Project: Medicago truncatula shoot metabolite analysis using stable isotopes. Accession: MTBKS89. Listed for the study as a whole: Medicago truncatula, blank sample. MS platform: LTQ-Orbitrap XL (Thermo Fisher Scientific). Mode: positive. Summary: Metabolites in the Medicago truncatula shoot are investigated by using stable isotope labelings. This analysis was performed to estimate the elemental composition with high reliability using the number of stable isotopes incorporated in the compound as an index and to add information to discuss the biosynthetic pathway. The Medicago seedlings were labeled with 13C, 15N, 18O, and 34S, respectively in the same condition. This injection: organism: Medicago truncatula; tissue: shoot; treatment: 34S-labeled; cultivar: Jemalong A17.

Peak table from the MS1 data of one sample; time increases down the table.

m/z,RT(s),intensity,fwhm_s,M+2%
873.636,330,1.0e5,7,-
846.630,332,6.9e5,12,71
930.591,332,5.4e5,10,86
998.579,332,4.0e5,9,74
1014.553,332,3.3e5,9,103
429.240,332,2.9e5,27,-
619.848,332,2.7e5,10,-
530.754,332,2.3e5,9,-
1082.540,332,2.1e5,10,-
771.654,332,2.1e5,7,-
813.635,332,1.9e5,7,-
535.887,332,1.9e5,18,-
805.648,332,1.8e5,9,-
1098.515,332,1.7e5,7,-
812.636,332,1.6e5,7,-
1068.565,332,1.6e5,10,-
703.810,332,1.6e5,10,-
729.674,332,1.5e5,7,-
850.626,332,1.5e5,7,-
965.585,332,1.4e5,7,-
973.572,332,1.4e5,7,-
446.793,332,1.3e5,12,-
881.623,332,1.3e5,9,-
755.680,332,1.3e5,12,-
682.703,332,1.2e5,10,-
223.972,332,1.1e5,10,-
880.623,332,1.1e5,7,-
934.588,332,1.1e5,12,-
840.641,332,1.0e5,7,-
687.836,332,1.0e5,15,-
607.859,332,1.0e5,10,-
862.604,333,6.4e5,9,66
780.640,333,6.4e5,9,-
202.030,333,4.8e5,19,-
635.822,333,4.4e5,7,-
946.565,333,3.9e5,7,85
551.861,333,3.7e5,9,-
383.938,333,3.6e5,13,-
294.844,333,3.1e5,10,-
299.976,333,3.1e5,18,-
216.015,333,3.0e5,21,-
1030.527,333,2.3e5,7,-
719.783,333,2.2e5,7,-
637.820,333,2.0e5,7,-
770.655,333,1.9e5,6,-
1100.513,333,1.9e5,7,-
855.616,333,1.6e5,7,-
614.715,333,1.6e5,9,-
821.623,333,1.6e5,7,-
287.987,333,1.5e5,10,-
787.771,333,1.5e5,7,-
698.677,333,1.5e5,7,-
736.662,333,1.5e5,6,-
866.599,333,1.5e5,9,-
803.745,333,1.5e5,7,-
687.693,333,1.4e5,7,-
887.706,333,1.4e5,6,-
553.859,333,1.2e5,9,-
950.562,333,1.2e5,6,-
378.805,333,1.1e5,7,-
142.009,333,1.1e5,12,-
598.741,333,1.1e5,15,-
728.675,333,1.1e5,7,-
342.107,333,1.1e5,12,-
469.897,333,1.1e5,10,-
898.596,333,1.0e5,6,-
686.694,333,1.0e5,9,-
710.655,335,7.3e5,6,-
399.912,335,5.8e5,6,-
628.691,335,5.7e5,7,-
794.616,335,4.3e5,7,-
651.796,335,4.2e5,4,-
712.653,335,3.9e5,7,-
878.578,335,3.5e5,6,-
796.614,335,3.4e5,7,-
567.835,335,3.2e5,6,-
467.899,335,3.1e5,10,-
546.728,335,2.8e5,7,-
962.539,335,2.1e5,6,-
462.767,335,2.0e5,7,-
880.576,335,2.0e5,6,-
653.794,335,1.8e5,4,-
210.882,335,1.8e5,10,-
401.910,335,1.6e5,6,-
964.537,335,1.5e5,6,-
630.689,335,1.5e5,6,-
569.833,335,1.4e5,6,-
485.871,335,1.4e5,6,-
714.651,335,1.2e5,7,-
209.105,335,1.0e5,21,-
805.742,335,1.0e5,6,-
280.839,336,6.2e5,6,-
402.980,336,4.9e5,4,-
214.850,336,4.1e5,4,-
215.054,336,4.1e5,7,-
253.010,336,3.9e5,7,-
196.878,336,3.9e5,6,-
158.922,336,1.5e5,6,-
319.018,338,6.6e5,6,-
336.990,338,5.2e5,6,-
188.176,338,4.2e5,6,-
195.064,338,4.0e5,4,-
157.108,339,5.4e5,6,-
130.098,339,5.3e5,6,-
116.071,339,5.3e5,6,-
338.186,339,5.1e5,6,-
158.092,339,4.0e5,6,-
351.006,339,2.3e5,6,-
446.985,340,4.1e5,4,-
304.150,342,2.7e5,6,-
110.071,342,1.3e5,15,-
567.176,343,3.8e5,8,-
287.096,343,3.3e5,8,-
133.080,343,2.7e5,12,-
435.124,343,2.2e5,9,-
597.189,343,1.9e5,9,-
576.970,343,1.2e5,25,-
1189.823,345,7.1e5,6,-
1189.488,345,6.9e5,6,-
914.357,345,6.0e5,8,-
825.987,345,5.5e5,8,-
200.447,345,4.7e5,9,-
576.998,345,4.5e5,8,-
548.200,345,4.0e5,6,-
1123.462,345,3.8e5,6,-
614.226,345,3.8e5,8,-
1046.077,345,3.8e5,6,-
914.690,345,3.6e5,8,-
188.628,345,3.5e5,11,-
188.613,345,3.5e5,13,-
188.624,345,3.4e5,13,-
188.621,345,3.2e5,12,-
576.921,345,3.2e5,16,-
188.617,345,2.9e5,11,-
188.632,345,2.9e5,12,-
781.969,345,2.8e5,8,-
188.636,345,2.8e5,12,-
746.280,345,2.8e5,5,-
680.253,345,2.8e5,6,-
188.643,345,2.7e5,11,-
188.607,345,2.6e5,11,-
1090.095,345,2.6e5,6,-
1134.115,345,2.4e5,8,-
188.647,345,2.3e5,9,-
801.787,345,2.3e5,11,-
473.124,345,2.3e5,8,-
576.985,345,2.2e5,12,-
157.105,345,2.2e5,8,-
188.603,345,2.1e5,11,-
188.651,345,1.9e5,12,-
577.026,345,1.9e5,9,-
711.266,345,1.8e5,12,-
681.298,345,1.7e5,6,-
188.595,345,1.6e5,11,-
188.654,345,1.6e5,9,-
188.599,345,1.5e5,11,-
576.933,345,1.5e5,12,-
416.141,345,1.5e5,11,-
347.603,345,1.4e5,11,-
188.591,345,1.3e5,12,-
199.540,345,1.2e5,15,-
200.443,345,1.0e5,13,-
133.071,347,7.1e5,11,-
133.051,347,6.8e5,11,-
133.050,347,6.6e5,9,-
1057.937,347,6.4e5,6,-
133.048,347,6.0e5,9,-
267.118,347,6.0e5,17,-
133.081,347,6.0e5,8,-
1101.453,347,5.0e5,6,-
133.040,347,4.7e5,9,-
133.239,347,4.5e5,8,-
1145.471,347,4.3e5,6,-
1156.976,347,4.1e5,6,-
133.038,347,3.9e5,8,-
133.083,347,3.8e5,8,-
133.036,347,3.7e5,8,-
1233.842,347,3.0e5,6,-
463.195,347,2.9e5,6,-
1233.507,347,2.7e5,6,-
1057.686,347,2.1e5,6,-
577.119,347,1.7e5,12,-
188.658,347,1.2e5,13,-
132.705,347,1.1e5,9,-
870.673,348,4.7e5,8,-
958.041,348,4.3e5,8,-
1002.059,348,3.9e5,8,-
1278.194,348,3.4e5,6,-
974.872,348,3.0e5,9,-
577.142,348,1.8e5,10,-
188.640,348,1.8e5,19,-
188.610,348,1.5e5,21,-
902.665,348,1.5e5,11,-
265.130,348,1.2e5,19,-
458.084,348,1.2e5,23,-
842.317,350,6.6e5,9,-
776.290,350,6.6e5,11,-
870.339,350,6.3e5,8,-
133.047,350,6.1e5,12,-
908.344,350,6.0e5,11,-
150.076,350,5.7e5,9,-
974.370,350,5.3e5,9,-
578.712,350,5.0e5,12,-
133.076,350,4.8e5,11,-
133.044,350,4.2e5,10,-
133.043,350,3.9e5,9,-
133.042,350,3.8e5,12,-
512.183,350,3.3e5,12,-
908.846,350,2.9e5,11,-
1040.398,350,2.1e5,11,-
164.092,350,1.9e5,6,-
265.098,350,1.8e5,16,-
1079.069,350,1.7e5,9,-
577.061,350,1.4e5,13,-
303.061,350,1.1e5,19,-
693.225,351,5.6e5,4,-
891.305,351,4.9e5,6,-
435.115,351,3.2e5,19,-
536.229,351,3.2e5,5,-
957.332,351,2.9e5,6,-
133.033,351,1.9e5,10,-
577.080,351,1.3e5,19,-
285.119,351,1.0e5,7,-
585.218,353,4.9e5,5,-
363.091,353,4.4e5,10,-
857.229,353,4.1e5,5,-
634.206,353,3.9e5,4,-
725.175,353,3.5e5,7,-
148.073,353,3.0e5,8,-
133.077,353,2.3e5,15,-
700.234,353,2.1e5,5,-
411.184,353,2.0e5,5,-
147.071,353,1.9e5,4,-
742.213,353,1.9e5,5,-
265.122,353,1.8e5,16,-
543.237,353,1.7e5,4,-
101.071,353,1.6e5,5,-
766.259,353,1.6e5,4,-
989.283,353,1.4e5,5,-
533.093,353,1.3e5,11,-
955.206,353,1.1e5,5,-
585.720,353,1.0e5,7,-
293.146,354,6.6e5,5,-
379.111,354,5.2e5,12,-
185.032,354,4.8e5,8,-
593.122,354,4.0e5,8,-
131.053,354,3.1e5,7,-
641.214,354,2.9e5,5,-
461.068,354,2.8e5,8,-
509.161,354,2.1e5,7,-
773.268,354,1.9e5,7,-
739.192,354,1.6e5,5,-
683.195,354,1.6e5,5,-
393.091,354,1.6e5,14,-
427.165,354,1.4e5,9,-
475.084,354,1.3e5,8,-
317.086,354,1.1e5,5,-
634.708,354,1.1e5,5,-
266.110,355,6.3e5,17,46
299.117,355,3.0e5,8,-
115.050,357,5.4e5,23,-
316.127,357,4.5e5,8,-
291.130,357,3.4e5,10,-
295.114,357,3.0e5,14,-
222.029,357,3.0e5,8,-
403.156,357,2.6e5,10,-
401.038,357,2.0e5,12,-
248.088,357,1.6e5,11,-
330.143,357,1.5e5,5,-
414.104,357,1.3e5,7,-
367.140,357,1.1e5,5,-
309.058,357,1.1e5,8,-
320.006,357,1.0e5,7,-
123.075,357,1.0e5,11,-
133.558,357,9.9e4,8,-
266.160,358,2.7e5,10,-
188.067,358,1.3e5,8,-
331.150,359,4.0e5,10,-
235.093,359,1.5e5,14,-
177.087,361,6.2e5,8,-
132.066,361,2.6e5,8,-
252.144,361,2.6e5,7,-
637.231,361,1.8e5,8,-
261.145,361,1.7e5,7,-
245.103,361,1.5e5,8,-
384.162,361,1.2e5,7,-
273.119,362,4.6e5,7,-
252.108,362,3.7e5,8,-
173.056,362,3.6e5,8,-
343.135,362,2.6e5,6,-
249.037,362,2.5e5,7,-
313.124,362,2.0e5,6,-
651.210,362,1.8e5,11,-
489.157,362,1.4e5,14,-
489.193,362,1.3e5,8,-
233.063,362,1.2e5,7,-
240.045,362,1.1e5,14,-
228.108,362,1.1e5,6,-
263.088,363,5.5e5,7,-
104.071,363,4.5e5,6,-
490.177,363,4.2e5,7,-
116.071,363,3.2e5,6,-
381.079,363,2.9e5,7,-
219.027,363,2.7e5,8,-
191.066,363,2.6e5,9,-
235.022,363,1.6e5,6,-
266.135,363,1.5e5,7,-
203.053,363,1.2e5,7,-
247.093,363,1.1e5,6,-
300.059,365,2.8e5,7,-
113.000,365,2.5e5,9,-
186.016,365,1.9e5,6,-
279.048,365,1.1e5,10,-
365.106,365,1.0e5,6,-
105.110,366,6.6e5,6,-
163.060,366,2.2e5,15,-
183.086,366,1.1e5,8,-
270.202,368,6.8e5,6,-
115.050,368,6.7e5,40,-
289.103,368,3.5e5,6,-
144.618,368,2.6e5,8,-
159.076,369,2.6e5,12,-
168.049,369,2.1e5,8,-
166.053,369,1.5e5,8,-
187.037,369,1.5e5,11,-
351.224,369,1.4e5,6,-
177.076,369,1.3e5,6,-
214.059,369,1.1e5,8,-
109.028,371,2.3e5,10,-
177.087,371,2.0e5,8,-
134.056,373,3.3e5,7,-
325.113,373,2.5e5,8,-
153.076,373,2.0e5,21,-
304.161,374,5.1e5,6,-
135.040,374,3.3e5,11,-
275.124,374,2.6e5,6,-
205.082,374,2.3e5,13,-
152.584,374,1.0e5,6,-
146.081,376,3.4e5,20,-
175.108,376,2.3e5,6,-
280.125,376,1.1e5,11,-
177.066,378,3.0e5,13,-
324.115,378,1.4e5,13,-
177.075,378,1.1e5,8,-
881.281,379,6.0e5,6,-
1057.336,379,5.6e5,6,-
354.114,379,4.5e5,8,-
202.082,379,3.2e5,6,-
969.308,379,3.1e5,6,-
143.082,379,1.7e5,8,-
947.308,379,1.6e5,6,-
378.137,379,1.1e5,8,-
567.119,381,2.9e5,10,-
391.072,381,2.4e5,11,-
743.172,381,2.2e5,10,-
1079.318,381,2.0e5,8,-
1095.292,381,1.6e5,8,-
431.087,381,1.1e5,8,-
177.056,382,1.9e5,11,-
177.068,382,1.9e5,15,-
177.070,382,1.4e5,10,-
391.063,382,1.2e5,11,-
177.051,382,1.1e5,13,-
118.086,384,6.8e5,7,-
203.150,384,6.5e5,10,-
491.183,384,1.9e5,8,-
182.048,384,1.2e5,7,-
413.054,384,1.1e5,7,-
120.077,384,1.0e5,17,-
171.017,386,1.5e5,7,-
129.066,386,1.5e5,15,-
695.233,387,3.5e5,8,-
218.113,387,3.0e5,7,-
541.160,387,2.6e5,7,-
242.086,387,2.1e5,10,-
255.107,387,1.9e5,8,-
557.132,387,1.9e5,7,-
387.161,387,1.7e5,8,-
293.063,387,1.3e5,7,-
431.162,387,1.2e5,7,-
167.091,387,1.1e5,13,-
163.060,389,6.3e5,7,-
116.070,389,3.9e5,7,-
127.050,389,1.1e5,8,-
786.183,389,1.1e5,12,-
272.134,389,1.1e5,10,-
145.050,391,6.4e5,14,-
1049.339,391,4.1e5,10,16
783.217,391,3.8e5,10,8
241.103,391,3.8e5,8,-
1159.410,391,3.0e5,8,23
1065.313,391,2.9e5,10,15
388.181,391,2.9e5,10,-
544.199,391,2.6e5,10,-
208.080,391,2.3e5,7,-
1203.411,391,2.0e5,7,-
279.048,391,1.9e5,15,-
403.156,391,1.8e5,8,-
259.081,391,1.7e5,14,-
184.072,391,1.3e5,7,-
